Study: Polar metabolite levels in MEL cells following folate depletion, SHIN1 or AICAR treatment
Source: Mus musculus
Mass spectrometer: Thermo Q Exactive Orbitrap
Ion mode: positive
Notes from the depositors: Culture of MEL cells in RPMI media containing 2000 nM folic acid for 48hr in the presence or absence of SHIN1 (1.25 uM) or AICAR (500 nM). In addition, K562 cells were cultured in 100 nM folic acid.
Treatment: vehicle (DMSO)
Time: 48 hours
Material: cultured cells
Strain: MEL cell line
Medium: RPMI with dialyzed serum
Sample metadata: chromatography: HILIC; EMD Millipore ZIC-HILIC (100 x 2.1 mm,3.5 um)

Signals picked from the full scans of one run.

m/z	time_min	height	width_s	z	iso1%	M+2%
364.088	3.80	2.1e6	20	1	15	1
131.034	3.85	2.5e6	10	-	-	-
150.076	3.87	1.1e7	24	-	-	-
127.050	3.87	4.0e6	16	-	-	-
125.071	3.87	2.3e6	13	-	-	-
201.051	3.90	2.3e6	24	-	-	-
217.082	3.92	1.6e8	16	1	9	1
171.077	3.92	9.0e6	19	1	8	-
239.064	3.92	2.5e6	16	-	-	-
185.056	3.92	2.3e6	17	-	-	-
243.098	3.94	1.3e7	17	1	11	-
271.093	3.97	3.6e6	16	1	14	-
310.113	3.97	2.6e6	17	1	14	-
180.087	4.02	2.7e8	10	-	-	-
338.108	4.02	4.5e6	27	-	-	-
249.072	4.09	6.1e6	20	-	-	-
249.108	4.09	3.7e6	26	-	-	-
180.079	4.09	2.3e6	11	-	-	-
215.103	4.11	2.3e7	37	1	10	-
252.108	4.11	7.2e6	18	-	-	-
120.066	4.11	4.7e6	13	-	-	-
105.063	4.11	2.3e6	6	-	-	-
180.087	4.14	3.3e8	7	-	-	-
157.097	4.14	2.2e7	23	1	8	-
284.061	4.16	2.8e6	30	1	10	-
181.090	4.18	2.3e7	34	-	-	-
105.063	4.18	4.2e6	10	-	-	-
112.051	4.18	4.1e6	13	-	-	-
99.055	4.18	3.4e6	14	-	-	-
185.100	4.18	2.4e6	19	-	-	-
301.103	4.23	6.3e6	17	1	13	2
368.136	4.23	5.0e6	13	1	14	-
182.091	4.23	3.5e6	33	1	8	-
216.098	4.23	2.1e6	29	-	-	-
161.056	4.26	8.7e6	16	1	7	-
136.062	4.26	2.8e6	7	-	-	-
302.071	4.28	3.3e6	13	-	-	-
180.080	4.28	2.6e6	14	-	-	-
386.147	4.28	2.3e6	11	1	15	-
203.053	4.30	3.5e6	14	1	8	-
200.120	4.30	2.2e6	28	-	-	-
162.076	4.33	4.6e6	41	-	-	-
130.050	4.35	3.7e6	19	-	-	-
136.062	4.37	7.0e6	11	-	-	-
143.082	4.42	2.6e8	18	1	7	-
125.071	4.42	1.0e7	17	1	7	-
214.119	4.44	3.9e6	34	1	9	-
370.135	4.49	2.6e6	21	-	-	-
141.114	4.54	1.3e7	18	1	7	-
191.067	4.54	4.7e6	17	-	-	-
167.045	4.54	3.9e6	17	1	8	-
217.082	4.56	7.8e7	17	1	9	1
199.072	4.56	2.1e7	17	1	9	-
137.035	4.56	3.0e6	17	-	-	-
261.108	4.56	2.7e6	21	-	-	-
187.072	4.56	2.6e6	26	-	-	-
173.092	4.59	1.9e7	16	1	7	-
118.066	4.59	5.7e6	106	-	-	-
343.064	4.59	2.9e6	52	-	-	-
447.106	4.66	2.4e6	12	1	17	2
240.072	4.68	7.2e7	16	1	7	2
245.027	4.68	2.2e7	23	1	8	-
205.035	4.68	1.5e7	16	1	9	2
261.001	4.68	2.2e6	20	1	9	8
410.110	4.69	3.3e6	18	1	12	-
470.095	4.71	2.4e7	14	1	15	4
382.079	4.71	8.6e6	11	1	11	2
220.118	4.71	7.0e6	30	1	10	-
469.099	4.71	5.8e6	14	-	-	-
475.051	4.71	5.0e6	18	-	-	-
278.087	4.71	4.4e6	20	1	10	1
188.056	4.71	3.7e6	17	1	9	-
289.056	4.75	7.3e6	15	1	13	2
155.045	4.78	3.1e6	20	1	6	-
354.103	4.80	3.3e6	27	-	-	-
344.045	4.80	2.5e6	31	1	10	-
176.114	4.82	1.3e8	9	-	-	-
166.087	4.82	9.7e6	9	-	-	-
120.081	4.87	5.6e6	17	1	8	-
628.175	4.87	3.4e6	16	1	22	-
176.114	4.90	1.6e8	11	-	-	-
129.105	4.90	5.9e7	17	-	-	-
175.111	4.90	1.2e7	17	-	-	-
128.102	4.90	4.3e6	17	-	-	-
111.081	4.90	3.5e6	16	-	-	-
201.087	4.92	3.3e7	36	-	-	-
202.091	4.97	3.0e6	34	-	-	-
150.076	5.04	2.8e6	27	-	-	-
254.125	5.06	4.6e6	17	1	12	-
253.117	5.06	3.4e6	17	-	-	-
250.092	5.09	3.2e6	3	-	-	-
148.061	5.16	3.5e7	50	1	5	-
113.071	5.16	1.3e7	6	-	-	-
120.066	5.16	1.0e7	24	-	-	-
250.092	5.16	8.9e6	3	1	9	-
282.119	5.16	6.2e6	24	-	-	-
222.098	5.16	2.7e6	6	-	-	-
239.139	5.16	2.6e6	93	1	12	-
368.100	5.16	2.6e6	3	1	13	-
231.098	5.16	2.6e6	23	1	12	-
